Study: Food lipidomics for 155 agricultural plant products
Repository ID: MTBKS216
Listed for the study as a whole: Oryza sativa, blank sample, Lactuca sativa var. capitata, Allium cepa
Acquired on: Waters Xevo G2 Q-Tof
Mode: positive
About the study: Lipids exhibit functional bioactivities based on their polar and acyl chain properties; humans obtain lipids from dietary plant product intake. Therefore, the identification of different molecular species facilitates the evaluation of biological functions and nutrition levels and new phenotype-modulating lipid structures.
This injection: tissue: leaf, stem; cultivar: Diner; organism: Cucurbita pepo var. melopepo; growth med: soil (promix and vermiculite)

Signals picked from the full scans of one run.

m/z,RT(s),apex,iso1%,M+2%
842.607,404,3.1e2,-,-
784.558,404,6.6e2,-,-
689.512,404,3.8e2,-,-
725.609,404,3.3e2,-,-
883.704,404,1.3e3,62,-
757.553,404,1.3e3,-,-
716.523,404,7.8e2,-,-
714.510,404,5.8e2,-,-
1458.922,404,4.8e2,-,-
566.556,404,4.2e2,-,-
582.577,404,3.8e2,-,-
636.581,404,8.7e2,-,-
870.699,404,8.6e2,69,-
807.531,404,5.4e2,-,-
279.160,404,4.1e2,-,-
725.592,404,3.4e2,-,-
708.661,404,3.3e2,-,-
892.528,405,1.2e3,-,-
636.565,405,1.1e3,61,-
565.560,405,7.5e2,-,-
582.585,405,6.9e2,-,-
581.465,405,6.0e2,-,-
863.691,405,5.0e2,-,-
766.641,405,4.8e2,-,-
808.572,405,4.8e2,-,-
296.256,405,4.3e2,-,-
715.515,405,3.4e2,-,-
1467.943,405,3.1e2,-,-
909.525,405,3.0e2,-,-
780.556,406,9.6e2,-,-
413.801,406,7.8e2,-,-
758.559,406,7.3e2,-,-
888.741,406,7.3e2,-,-
872.699,406,5.8e2,-,-
581.480,406,5.4e2,-,-
573.490,406,5.2e2,-,-
637.589,406,4.0e2,-,-
671.478,406,3.5e2,-,-
149.024,406,9.1e2,-,-
884.735,406,6.6e2,30,82
855.503,406,6.4e2,-,-
850.601,406,5.0e2,-,-
711.485,406,3.0e2,-,-
894.537,407,1.4e3,-,-
857.519,407,6.0e2,-,-
886.758,407,5.5e2,-,-
719.695,407,5.1e2,-,-
871.679,407,3.8e2,-,-
129.105,407,3.1e2,-,-
862.689,407,8.6e2,-,-
171.142,407,4.2e2,-,-
757.691,407,3.5e2,-,-
1052.827,408,8.2e2,-,-
605.549,408,6.5e2,-,-
1014.753,408,6.1e2,-,-
217.198,408,5.4e2,-,-
188.954,408,5.2e2,-,-
898.655,408,4.9e2,-,-
758.702,408,4.4e2,-,-
714.524,408,3.7e2,-,-
536.415,408,3.6e2,-,-
779.540,408,4.9e2,-,-
191.182,408,4.9e2,-,-
203.180,408,4.3e2,-,-
593.467,408,4.1e2,-,-
259.239,408,3.6e2,-,-
858.689,409,1.1e3,41,-
1013.768,409,1.0e3,-,-
855.528,409,5.2e2,-,-
747.615,409,4.8e2,-,-
859.707,409,4.7e2,-,-
908.518,409,4.1e2,-,-
189.167,409,3.2e2,-,-
721.624,409,3.2e2,-,-
595.500,409,3.1e2,-,-
149.134,409,3.1e2,-,-
682.639,410,1.3e3,-,-
870.684,410,4.7e2,-,-
234.055,410,4.3e2,-,-
870.607,410,3.5e2,-,-
786.582,410,7.4e2,-,-
910.714,410,4.9e2,-,-
908.247,410,4.0e2,-,-
338.339,410,3.7e2,-,-
785.596,410,3.2e2,-,-
858.710,411,9.6e2,-,-
553.438,411,8.9e2,-,-
780.535,411,8.8e2,-,-
147.931,411,6.4e2,-,-
670.572,411,4.6e2,-,-
689.499,411,4.3e2,-,-
147.934,412,8.2e2,-,-
892.545,412,7.2e2,-,-
671.467,412,3.3e2,-,-
190.959,412,8.3e2,-,-
487.264,412,6.8e2,-,-
207.161,412,3.6e2,-,-
907.271,412,3.4e2,-,-
573.491,412,3.4e2,-,-
1036.831,412,3.3e2,-,-
391.284,413,1.6e3,-,-
894.546,413,1.3e3,-,-
970.524,413,1.1e3,-,-
485.762,413,8.2e2,-,-
486.266,413,8.2e2,-,-
758.562,413,7.9e2,-,-
1461.967,413,4.9e2,-,-
830.707,413,1.1e3,24,-
558.528,413,7.5e2,-,-
759.580,413,7.3e2,-,-
902.542,413,5.2e2,-,-
898.642,413,4.3e2,-,-
665.422,413,3.7e2,-,-
896.547,413,3.4e2,-,-
972.532,414,1.1e3,52,-
1464.988,414,1.1e3,42,-
486.764,414,8.7e2,-,-
1463.927,414,4.2e2,-,-
568.425,414,3.2e2,-,-
663.417,414,3.1e2,-,-
714.509,414,5.7e2,-,-
901.534,414,4.5e2,-,-
857.517,414,4.1e2,-,-
812.655,415,1.4e3,-,-
690.509,415,7.2e2,-,-
551.433,415,6.5e2,-,-
672.467,415,3.6e2,-,-
780.559,415,7.9e2,-,-
234.057,415,4.5e2,-,-
1465.954,415,3.8e2,-,-
757.573,416,5.3e2,-,-
573.484,416,5.0e2,-,-
565.573,416,4.9e2,-,-
1466.015,416,4.3e2,-,-
190.956,416,4.1e2,-,-
711.472,416,3.7e2,-,-
691.486,416,3.3e2,-,-
149.024,416,8.5e2,-,-
888.707,416,5.3e2,-,-
582.610,416,5.1e2,-,-
886.756,416,4.5e2,-,-
1051.864,416,4.1e2,-,-
828.634,417,1.3e3,55,-
147.931,417,8.5e2,-,-
877.700,417,7.9e2,-,-
887.748,417,6.4e2,-,-
427.380,417,4.0e2,-,-
170.130,417,8.6e2,-,-
886.732,417,7.8e2,-,-
846.290,417,7.4e2,78,60
171.150,417,3.4e2,-,-
896.699,418,7.0e2,-,-
578.567,418,6.0e2,-,-
129.102,418,4.5e2,-,-
898.674,418,4.3e2,-,-
759.566,418,4.0e2,-,-
568.423,418,3.8e2,-,-
876.705,419,1.3e3,-,-
873.582,419,1.3e3,-,-
577.568,419,1.1e3,45,39
757.558,419,9.6e2,-,-
697.632,419,5.9e2,-,-
734.653,419,4.6e2,-,-
1463.970,419,4.1e2,-,-
778.538,419,1.2e3,-,-
167.034,419,3.8e2,-,-
535.497,419,3.8e2,-,-
896.718,419,3.5e2,-,-
539.564,419,3.1e2,-,-
636.641,420,7.7e2,-,-
392.287,420,4.8e2,-,-
870.687,420,4.6e2,-,-
1461.936,420,4.3e2,-,-
722.665,420,1.4e3,46,-
619.621,420,9.7e2,-,-
745.517,420,7.7e2,-,-
743.526,420,6.6e2,-,-
596.477,420,3.8e2,-,-
884.710,421,1.3e3,-,-
619.611,421,1.1e3,-,-
747.618,421,8.9e2,-,-
722.684,421,6.1e2,-,-
549.531,421,5.9e2,-,-
171.144,421,3.5e2,-,-
713.480,421,3.4e2,-,-
655.669,422,1.5e3,-,-
537.436,422,1.0e3,-,-
553.440,422,8.5e2,-,-
1010.862,422,6.7e2,-,-
892.549,422,5.8e2,-,-
864.704,423,8.5e2,-,-
942.656,423,7.9e2,-,-
690.515,423,6.5e2,-,-
712.496,423,6.3e2,-,-
710.478,423,8.9e2,-,-
548.532,423,8.8e2,-,-
693.439,423,7.2e2,-,-
758.556,423,7.2e2,-,-
1467.019,423,4.7e2,-,-
237.116,423,4.3e2,-,-
167.031,423,3.1e2,-,-
580.460,424,1.3e3,-,-
1465.011,424,8.2e2,-,-
888.754,424,7.1e2,-,-
826.691,424,6.0e2,-,-
205.195,424,4.6e2,-,-
868.681,424,4.4e2,-,-
191.179,424,4.0e2,-,-
1463.009,424,3.9e2,-,-
1012.851,424,3.8e2,-,-
552.440,424,3.4e2,-,-
784.549,424,3.3e2,-,-
817.609,425,1.5e3,47,-
787.458,425,1.1e3,-,-
700.595,425,9.4e2,-,-
833.589,425,5.1e2,-,-
841.693,425,4.9e2,-,-
177.165,425,4.9e2,-,-
869.689,425,4.1e2,-,-
163.150,425,3.4e2,-,-
203.178,425,3.2e2,-,-
770.688,427,1.2e3,-,-
928.737,427,7.5e2,-,-
759.575,427,3.9e2,40,-
691.519,427,3.2e2,66,-
689.490,428,8.0e2,-,-
190.952,428,5.2e2,-,-
757.577,428,4.5e2,-,-
190.962,428,4.4e2,-,-
905.758,428,4.4e2,-,-
209.085,428,3.7e2,-,-
829.644,428,3.1e2,-,-
918.761,429,1.0e3,-,-
710.467,429,7.9e2,-,-
892.538,429,6.7e2,-,-
596.458,429,5.6e2,-,-
543.498,429,3.5e2,-,-
1006.808,430,1.3e3,70,-
911.658,430,1.2e3,-,-
564.538,430,7.5e2,-,-
580.572,430,7.2e2,-,-
778.560,430,6.8e2,-,-
738.657,430,6.6e2,44,-
895.553,430,5.4e2,-,-
980.799,430,5.0e2,-,-
961.774,430,4.9e2,-,-
873.700,430,3.0e2,-,-
234.056,431,5.2e2,-,-
552.420,431,4.3e2,-,-
1036.842,432,1.1e3,-,-
171.149,432,4.9e2,-,-
714.485,432,4.1e2,-,-
693.454,432,3.9e2,-,-
981.801,432,3.2e2,-,-
576.574,432,9.3e2,59,-
298.272,432,6.9e2,-,-
551.427,432,6.3e2,-,-
199.170,432,5.4e2,-,-
910.722,432,4.5e2,-,-
652.637,432,3.5e2,-,-
726.668,432,3.4e2,-,-
560.551,432,3.2e2,-,-
1038.843,433,6.4e2,-,-
907.532,433,5.5e2,-,-
898.712,433,5.5e2,-,-
443.370,433,4.5e2,-,-
580.563,433,9.1e2,-,-
627.584,433,3.3e2,-,-
909.531,433,3.2e2,-,-
879.755,433,3.0e2,-,-
758.567,434,7.1e2,-,-
749.615,434,4.3e2,-,-
698.664,435,1.4e3,46,-
873.591,435,9.4e2,-,-
915.776,435,7.6e2,38,-
190.961,435,7.6e2,-,-
898.733,435,4.8e2,-,-
863.624,435,3.8e2,71,-
544.501,435,3.6e2,-,-
919.742,435,3.5e2,-,-
727.654,435,3.4e2,-,-
981.304,435,3.3e2,-,-
652.406,435,8.1e2,-,-
653.408,435,7.0e2,-,-
879.721,435,6.3e2,-,-
892.715,435,3.4e2,-,-
753.676,435,3.2e2,-,-
149.932,436,1.2e3,-,-
980.280,436,7.8e2,-,-
895.545,436,5.6e2,-,-
779.541,436,4.9e2,-,-
654.403,436,4.5e2,-,-
870.643,436,3.0e2,-,-
690.506,436,1.1e3,-,-
862.612,436,8.8e2,-,-
873.563,436,6.1e2,-,-
764.671,436,5.9e2,-,-
894.553,437,6.5e2,-,-
392.286,437,5.5e2,-,-
207.159,437,3.7e2,-,-
564.539,437,1.3e3,-,-
984.276,437,8.5e2,-,-
596.482,437,5.1e2,-,-
713.506,437,4.7e2,-,-
765.688,437,3.4e2,-,-
641.626,437,4.6e2,-,-
553.434,437,4.2e2,-,-
279.154,437,3.9e2,-,-
982.296,437,3.8e2,-,-
671.465,437,3.7e2,-,-
542.485,438,8.5e2,-,-
757.545,438,6.8e2,59,-
167.034,438,6.4e2,-,-
714.505,438,4.8e2,-,-
881.727,438,3.9e2,-,-
550.549,438,3.8e2,-,-
747.628,438,3.4e2,-,-
753.689,438,3.3e2,-,-
781.551,438,3.0e2,-,-
758.576,438,6.3e2,-,-
1091.028,438,4.7e2,-,-
711.490,438,3.5e2,-,-
676.664,439,6.9e2,-,-
659.628,439,4.4e2,-,-
704.632,439,1.5e3,61,-
690.503,439,7.1e2,-,-
780.545,439,5.4e2,-,-
692.526,439,5.2e2,-,-
758.591,439,3.0e2,-,-
689.505,440,6.6e2,-,-
790.689,440,4.7e2,-,-
391.288,441,1.4e3,-,-
907.753,441,4.6e2,-,-
642.630,441,3.2e2,-,-
564.546,442,8.1e2,-,-
699.609,442,6.9e2,-,-
790.709,442,4.4e2,-,-
711.480,442,4.4e2,-,-
693.460,442,3.8e2,-,-
779.513,442,3.1e2,-,-
616.560,442,1.3e3,-,-
752.669,442,1.0e3,-,-
712.499,442,6.0e2,-,-
710.465,443,8.0e2,-,-
922.304,443,5.6e2,-,-
392.291,443,5.1e2,-,-
1012.825,443,3.6e2,-,-
782.583,443,3.0e2,-,-
778.538,444,7.1e2,-,-
190.962,444,6.8e2,-,-
714.511,444,5.9e2,-,-
897.696,444,4.1e2,-,-
609.618,444,4.0e2,-,-
914.780,444,1.5e3,-,-
915.796,444,9.7e2,-,-
784.537,444,4.0e2,-,-
1039.859,444,3.9e2,-,-
966.822,444,3.1e2,-,-
898.710,446,4.4e2,-,-
695.465,446,4.2e2,-,-
149.134,446,3.6e2,-,-
908.531,446,3.5e2,-,-
697.486,446,3.4e2,-,-
825.765,447,1.2e3,-,-
758.562,447,9.9e2,-,-
217.197,447,6.8e2,-,-
768.733,447,5.9e2,-,-
341.319,447,4.9e2,-,-
259.243,447,3.7e2,-,-
327.300,447,3.2e2,-,-
191.184,448,3.7e2,-,-
714.516,449,6.3e2,-,-
597.455,449,4.5e2,-,-
645.340,449,4.0e2,-,-
137.130,449,3.8e2,-,-
575.506,449,3.8e2,-,-
715.510,449,3.5e2,-,-
745.644,449,3.3e2,-,-
829.706,451,1.6e3,47,-
551.423,451,1.4e3,-,-
690.505,451,1.2e3,-,-
1008.821,451,1.0e3,-,-
635.632,451,4.2e2,-,-
692.525,451,3.6e2,-,-
745.596,452,6.4e2,52,-
713.487,452,6.4e2,-,-
671.460,452,6.4e2,58,-
1009.807,452,5.1e2,-,-
843.704,452,5.1e2,-,-
712.467,452,4.1e2,-,-
922.771,452,3.8e2,-,-
842.722,453,1.5e3,-,-
579.421,453,1.1e3,-,-
757.566,453,8.6e2,-,-
536.349,453,7.8e2,-,-
399.297,453,6.3e2,-,-
1010.870,453,5.7e2,-,-
393.348,453,5.7e2,-,-
338.337,453,5.2e2,-,-
718.524,453,4.3e2,-,-
